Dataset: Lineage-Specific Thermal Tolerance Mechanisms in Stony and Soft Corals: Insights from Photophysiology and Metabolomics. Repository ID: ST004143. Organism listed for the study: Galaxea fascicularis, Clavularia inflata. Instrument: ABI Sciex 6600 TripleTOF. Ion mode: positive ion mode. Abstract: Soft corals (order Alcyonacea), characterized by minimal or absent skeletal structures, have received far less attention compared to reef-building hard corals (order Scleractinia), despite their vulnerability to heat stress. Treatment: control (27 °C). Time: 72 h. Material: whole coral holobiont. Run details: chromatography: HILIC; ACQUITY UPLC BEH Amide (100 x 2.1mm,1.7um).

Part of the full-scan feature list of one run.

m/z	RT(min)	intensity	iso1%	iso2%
230.186	3.67	1.1e6	-	-
176.128	3.68	2.8e6	-	-
411.358	3.68	1.9e6	-	-
554.235	3.69	9.2e6	-	-
212.176	3.69	6.5e6	12	-
804.330	3.69	4.8e6	43	-
538.351	3.69	3.2e6	-	-
297.185	3.69	3.1e6	-	-
562.201	3.69	2.4e6	-	-
681.289	3.69	2.3e6	-	-
701.264	3.69	2.2e6	47	-
687.248	3.69	2.2e6	46	-
576.216	3.69	1.1e6	-	-
73.919	3.69	1.0e6	-	-
717.238	3.69	9.9e5	-	-
260.186	3.70	5.2e6	-	-
215.053	3.70	4.6e6	-	-
184.119	3.70	1.6e6	-	-
218.118	3.70	1.6e6	-	-
397.342	3.71	7.2e6	24	-
94.065	3.71	4.1e6	-	-
497.344	3.71	3.6e6	47	18
160.037	3.71	2.8e6	-	-
437.336	3.71	2.4e6	-	-
158.129	3.71	1.8e6	-	-
379.332	3.71	1.6e6	-	-
196.108	3.71	1.4e6	-	-
368.193	3.72	3.6e6	-	-
215.139	3.72	2.3e6	-	-
252.134	3.72	2.3e6	-	-
242.150	3.72	2.0e6	-	-
201.160	3.72	1.5e6	-	-
291.070	3.72	1.3e6	-	-
96.045	3.72	1.1e6	-	-
172.097	3.73	1.4e7	9	-
455.177	3.73	2.1e6	-	-
232.142	3.75	4.4e6	-	-
337.094	3.75	3.0e6	15	-
214.119	3.75	2.3e6	-	-
253.127	3.75	1.7e6	-	-
171.113	3.75	1.2e6	-	-
401.337	3.76	1.5e7	26	-
190.108	3.76	3.2e6	-	-
126.078	3.77	6.2e6	-	-
137.046	3.77	4.9e6	-	-
258.097	3.77	1.6e6	-	-
262.092	3.78	3.5e6	-	-
402.285	3.78	1.9e6	-	-
162.113	3.79	6.7e6	8	-
162.058	3.79	3.6e6	13	-
388.219	3.79	2.0e6	-	-
304.132	3.80	1.2e7	15	-
383.145	3.80	8.5e6	-	-
152.057	3.80	2.3e6	-	-
351.119	3.80	2.1e6	-	-
436.327	3.81	3.8e6	-	-
182.115	3.81	1.8e6	-	-
272.113	3.82	1.3e6	-	-
204.102	3.82	1.2e6	-	-
168.077	3.82	1.1e6	-	-
140.082	3.83	4.0e6	-	-
143.129	3.83	2.4e6	-	-
170.140	3.84	6.8e6	-	-
100.112	3.84	5.3e6	-	-
184.064	3.86	1.0e7	5	-
333.238	3.86	1.0e6	-	-
212.068	3.87	5.3e6	-	-
252.232	3.87	5.0e6	20	-
175.110	3.87	4.8e6	-	-
272.080	3.87	3.9e6	-	-
126.022	3.87	3.6e6	-	-
256.103	3.87	3.5e6	-	-
343.245	3.87	2.3e6	-	-
232.165	3.87	1.7e6	-	-
127.063	3.87	1.6e6	-	-
297.129	3.87	1.6e6	-	-
274.114	3.87	1.4e6	-	-
157.108	3.88	1.4e7	5	-
368.266	3.88	1.4e7	20	-
415.171	3.88	9.2e6	-	-
397.161	3.88	7.8e6	21	-
154.053	3.88	4.0e6	-	-
414.187	3.88	2.1e6	-	-
423.137	3.88	1.9e6	-	-
384.149	3.88	1.7e6	-	-
98.097	3.88	1.7e6	-	-
337.104	3.88	1.6e6	-	-
430.190	3.88	1.5e6	-	-
313.107	3.88	1.1e6	-	-
100.112	3.89	6.6e6	7	-
337.321	3.89	4.9e6	23	-
522.209	3.89	2.3e6	40	-
796.621	3.89	2.1e6	-	-
128.082	3.89	1.5e6	-	-
722.461	3.90	1.1e6	-	-
295.122	3.91	2.8e6	-	-
259.092	3.91	1.4e6	-	-
247.167	3.92	2.4e6	-	-
172.097	3.92	1.5e6	-	-
227.066	3.92	1.5e6	-	-
241.082	3.92	1.0e6	-	-
512.335	3.93	5.8e6	24	-
429.187	3.93	5.7e6	-	-
226.144	3.93	5.5e6	14	-
124.087	3.93	5.1e6	-	-
99.055	3.93	5.1e6	-	-
416.174	3.93	1.7e6	-	-
298.274	3.93	1.4e6	-	-
176.074	3.93	1.3e6	-	-
525.219	3.93	1.1e6	-	-
535.204	3.94	1.6e6	-	-
158.118	3.95	1.4e7	-	-
162.055	3.95	2.6e6	-	-
444.259	3.95	9.9e5	-	-
371.196	3.97	2.3e6	-	-
290.171	3.98	6.3e6	17	-
281.172	3.98	1.7e6	-	-
194.081	3.98	1.3e6	-	-
387.123	3.99	9.5e6	-	-
190.051	3.99	6.9e6	-	-
206.025	3.99	3.3e6	-	-
478.245	3.99	2.2e6	-	-
254.161	3.99	1.6e6	-	-
285.102	3.99	1.1e6	-	-
403.098	3.99	1.1e6	-	-
236.035	4.00	1.5e7	6	9
256.133	4.00	1.2e7	9	-
584.196	4.00	1.1e7	20	-
365.141	4.00	9.6e6	-	-
355.153	4.00	5.5e6	-	-
433.108	4.00	4.2e6	-	-
321.097	4.00	3.5e6	25	-
811.278	4.00	3.0e6	-	-
242.117	4.00	2.7e6	-	-
630.180	4.00	2.4e6	-	-
296.047	4.00	2.3e6	-	-
199.078	4.00	2.2e6	-	-
337.074	4.00	2.2e6	-	-
280.070	4.00	1.8e6	-	-
328.211	4.00	1.5e6	-	-
384.396	4.00	1.4e6	-	-
226.122	4.00	1.3e6	-	-
574.207	4.00	1.2e6	-	-
314.058	4.00	1.2e6	-	-
358.048	4.00	1.2e6	-	-
144.066	4.01	1.4e7	7	-
414.202	4.01	1.2e7	-	-
351.301	4.01	6.4e6	23	-
412.353	4.01	6.2e6	22	-
180.063	4.01	4.2e6	-	-
377.135	4.01	3.3e6	-	-
298.080	4.01	3.1e6	-	-
374.203	4.01	2.0e6	-	-
229.129	4.01	1.7e6	-	-
218.127	4.01	1.6e6	-	-
216.134	4.01	1.4e6	-	-
176.092	4.02	5.1e6	-	-
150.077	4.02	3.7e6	-	-
239.114	4.02	1.9e6	-	-
337.201	4.02	1.9e6	-	-
325.187	4.02	1.3e6	-	-
196.037	4.02	1.1e6	-	-
126.077	4.03	4.3e6	-	-
159.121	4.03	1.2e6	-	-
114.103	4.04	9.8e6	10	-
303.166	4.04	2.0e6	-	-
343.245	4.05	5.4e6	17	-
100.076	4.05	4.6e6	-	-
112.087	4.06	1.0e7	6	-
70.065	4.06	7.2e6	-	-
111.092	4.06	5.8e6	-	-
144.127	4.06	4.7e6	-	-
380.363	4.06	4.3e6	23	-
126.103	4.06	4.2e6	-	-
313.198	4.06	4.0e6	19	33
72.081	4.06	2.1e6	-	-
130.086	4.06	2.1e6	-	-
192.102	4.06	1.7e6	-	-
187.108	4.06	1.4e6	-	-
153.114	4.06	1.3e6	-	-
299.219	4.06	1.2e6	-	-
225.120	4.06	1.1e6	-	-
680.285	4.08	6.3e6	28	-
790.314	4.08	4.8e6	38	-
804.329	4.08	4.6e6	38	-
297.185	4.08	3.7e6	19	-
541.222	4.08	3.7e6	-	-
555.238	4.08	2.7e6	-	-
550.223	4.08	1.8e6	-	-
324.239	4.08	1.5e6	-	-
410.233	4.08	1.5e6	-	-
633.241	4.08	1.3e6	-	-
572.245	4.08	1.1e6	-	-
811.323	4.08	1.1e6	-	-
168.125	4.09	1.6e6	-	-
424.171	4.09	1.1e6	-	-
349.285	4.09	1.0e6	-	-
114.091	4.10	1.9e6	-	-
112.076	4.10	1.4e6	-	-
162.055	4.11	2.0e6	-	-
112.051	4.12	1.8e6	-	-
181.097	4.13	7.1e6	-	-
216.098	4.13	2.1e6	-	-
227.139	4.13	1.1e6	-	-
214.191	4.15	3.9e6	-	-
177.066	4.15	3.4e6	-	-
437.324	4.16	7.2e6	23	-
98.097	4.17	5.8e6	-	-
196.094	4.17	2.9e6	-	-
225.207	4.17	2.4e6	15	-
175.110	4.17	1.2e6	-	-
255.218	4.17	1.0e6	-	-
176.103	4.19	5.4e6	-	-
384.177	4.19	5.3e6	18	-
122.071	4.19	5.0e6	-	-
433.182	4.19	4.9e6	23	-
400.171	4.19	3.9e6	-	-
414.187	4.19	2.8e6	-	-
437.153	4.19	2.6e6	-	-
398.164	4.19	2.0e6	-	-
321.156	4.19	1.8e6	-	-
423.138	4.19	1.5e6	-	-
425.203	4.19	1.4e6	-	-
98.071	4.20	6.0e6	-	-
215.103	4.21	5.4e6	9	-
281.172	4.21	1.4e6	-	-
365.126	4.22	2.3e6	-	-
259.202	4.22	1.4e6	-	-
244.154	4.22	1.2e6	-	-
176.128	4.23	2.1e6	-	-
126.078	4.24	6.3e6	-	-
226.144	4.24	2.3e6	-	-
98.975	4.25	1.4e7	-	-
259.129	4.25	1.2e7	10	-
234.149	4.25	1.0e7	13	-
282.014	4.25	9.6e6	20	15
112.062	4.25	3.0e6	-	-
398.977	4.25	1.6e6	28	-
167.055	4.25	1.0e6	-	-
284.047	4.26	5.7e6	28	30
307.063	4.26	4.9e6	-	-
266.036	4.26	3.7e6	31	-
323.040	4.26	3.1e6	-	-
300.024	4.26	2.6e6	-	-
166.055	4.26	1.9e6	-	-
156.102	4.26	1.8e6	-	-
308.064	4.26	1.7e6	-	-
258.998	4.26	1.6e6	-	-
309.060	4.26	1.4e6	-	-
382.999	4.26	1.3e6	-	-
203.103	4.26	1.3e6	-	-
424.025	4.26	1.1e6	-	-
118.086	4.27	4.1e6	-	-
85.029	4.29	8.7e6	-	-
233.152	4.29	1.9e6	-	-
173.081	4.30	4.9e6	-	-
167.085	4.30	4.8e6	-	-
114.103	4.31	7.1e6	-	-
182.079	4.31	6.3e6	11	-
396.358	4.31	5.6e6	27	-
124.087	4.31	4.2e6	-	-
161.094	4.31	3.7e6	-	-
82.065	4.31	2.6e6	-	-
209.140	4.31	2.3e6	-	-
73.076	4.31	1.7e6	-	-
227.150	4.31	1.5e6	-	-
198.053	4.31	1.4e6	-	-
214.144	4.31	1.2e6	-	-
242.087	4.31	1.0e6	-	-
155.082	4.32	1.4e7	10	-
319.186	4.32	6.2e6	-	-
393.297	4.32	3.4e6	-	-
204.078	4.32	2.4e6	21	-
173.128	4.32	1.4e6	-	-
83.073	4.32	1.4e6	-	-
252.171	4.32	1.1e6	-	-
129.102	4.32	1.0e6	-	-
278.106	4.33	1.5e6	-	-
398.374	4.33	1.3e6	-	-
74.097	4.34	8.1e6	-	-
98.071	4.34	5.1e6	-	-
170.129	4.34	1.4e6	-	-
192.123	4.34	1.3e6	-	-
311.171	4.34	1.1e6	-	-
98.975	4.35	1.0e7	-	-
168.069	4.35	2.7e6	-	-
197.176	4.35	1.3e6	-	-
159.115	4.39	7.2e6	-	-
240.108	4.39	6.4e6	15	13
256.086	4.39	4.8e6	18	-
196.073	4.39	4.1e6	17	-
112.112	4.39	3.1e6	-	-
337.210	4.39	2.9e6	-	-
102.055	4.39	2.4e6	-	-
120.081	4.39	1.3e6	-	-
199.039	4.39	1.3e6	-	-
72.044	4.39	1.2e6	-	-
281.135	4.39	1.2e6	-	-
297.112	4.39	1.1e6	-	-
398.097	4.39	9.9e5	-	-
287.208	4.40	7.1e6	-	-
140.107	4.40	1.8e6	-	-
216.171	4.40	1.5e6	-	-
74.071	4.40	1.4e6	-	-
95.049	4.40	1.2e6	-	-
258.119	4.40	1.2e6	-	-
206.077	4.41	2.2e6	-	-
139.018	4.41	1.4e6	-	-
98.975	4.42	1.3e7	-	-
94.065	4.42	2.5e6	-	-
130.098	4.43	1.1e7	6	-
70.065	4.43	1.4e6	-	-
251.150	4.43	1.2e6	-	-
213.146	4.43	1.2e6	-	-
216.003	4.43	1.0e6	-	-
83.060	4.44	7.9e6	-	-
112.087	4.44	3.6e6	-	-
549.219	4.44	3.4e6	-	-
384.177	4.44	3.1e6	22	-
433.182	4.44	3.0e6	-	-
447.197	4.44	2.4e6	-	-
414.187	4.44	1.5e6	-	-
464.167	4.44	1.3e6	-	-
167.055	4.44	1.3e6	-	-
321.156	4.44	1.2e6	-	-
558.229	4.44	1.1e6	-	-
162.113	4.45	6.5e6	-	-
126.077	4.45	5.6e6	-	-
124.087	4.45	3.5e6	-	-
297.185	4.45	3.3e6	20	-
315.195	4.45	1.4e6	-	-
410.232	4.45	1.1e6	-	-
330.130	4.46	1.8e6	-	-
220.129	4.46	1.6e6	-	-
195.124	4.47	2.4e6	-	-
166.055	4.47	2.3e6	-	-
351.119	4.47	1.4e6	-	-
141.066	4.48	9.8e6	-	-
415.171	4.48	5.2e6	-	-
383.145	4.48	5.0e6	18	-
397.161	4.48	4.1e6	27	-
115.087	4.48	2.8e6	-	-
400.171	4.48	2.6e6	-	-
437.153	4.48	1.3e6	-	-
84.081	4.50	4.1e6	-	-
273.192	4.50	2.2e6	-	-
297.178	4.51	5.1e6	-	-
301.212	4.51	3.1e6	-	-
202.155	4.51	2.3e6	-	-
154.084	4.51	1.4e6	-	-
298.978	4.51	1.3e6	-	-
226.092	4.52	1.4e7	17	15
242.070	4.52	1.2e7	9	-
183.061	4.52	8.7e6	-	-
145.099	4.52	6.7e6	8	-
267.119	4.52	3.2e6	14	-
244.103	4.52	2.5e6	-	-
384.082	4.52	2.5e6	22	-
325.152	4.52	2.3e6	-	-
283.096	4.52	2.3e6	-	-
102.055	4.52	2.0e6	-	-
298.223	4.52	1.8e6	-	-
369.187	4.52	1.3e6	-	-
140.068	4.53	6.2e6	-	-
126.022	4.53	5.6e6	-	-
216.054	4.53	4.5e6	-	-
200.077	4.53	4.3e6	15	-
258.014	4.53	2.1e6	22	-
368.104	4.53	1.5e6	-	-
259.165	4.53	1.2e6	-	-
119.083	4.53	1.1e6	-	-
358.066	4.53	1.0e6	-	-
235.165	4.54	3.5e6	-	-
77.042	4.54	3.3e6	-	-
156.042	4.54	1.3e6	-	-
339.017	4.54	1.1e6	-	-
84.081	4.55	6.8e6	-	-
265.052	4.55	4.6e6	-	-
160.046	4.55	4.0e6	-	-
262.038	4.55	3.2e6	-	-
116.107	4.55	2.9e6	-	-
412.353	4.55	2.5e6	28	-
424.025	4.55	1.6e6	-	-
364.016	4.55	1.1e6	-	-
158.012	4.56	1.3e7	7	-
125.025	4.56	5.0e6	-	-
97.991	4.56	3.0e6	-	-
309.059	4.56	1.7e6	-	-
125.028	4.56	1.7e6	-	-
282.014	4.57	1.3e7	17	15
297.991	4.57	5.9e6	-	-
146.081	4.57	4.9e6	8	-
266.036	4.57	4.1e6	-	-
242.036	4.57	3.5e6	-	-
382.999	4.57	2.1e6	40	29
240.987	4.57	1.8e6	23	21
340.988	4.57	1.6e6	-	-
185.059	4.57	1.5e6	-	-
182.066	4.57	1.1e6	-	-
78.037	4.57	1.0e6	-	-
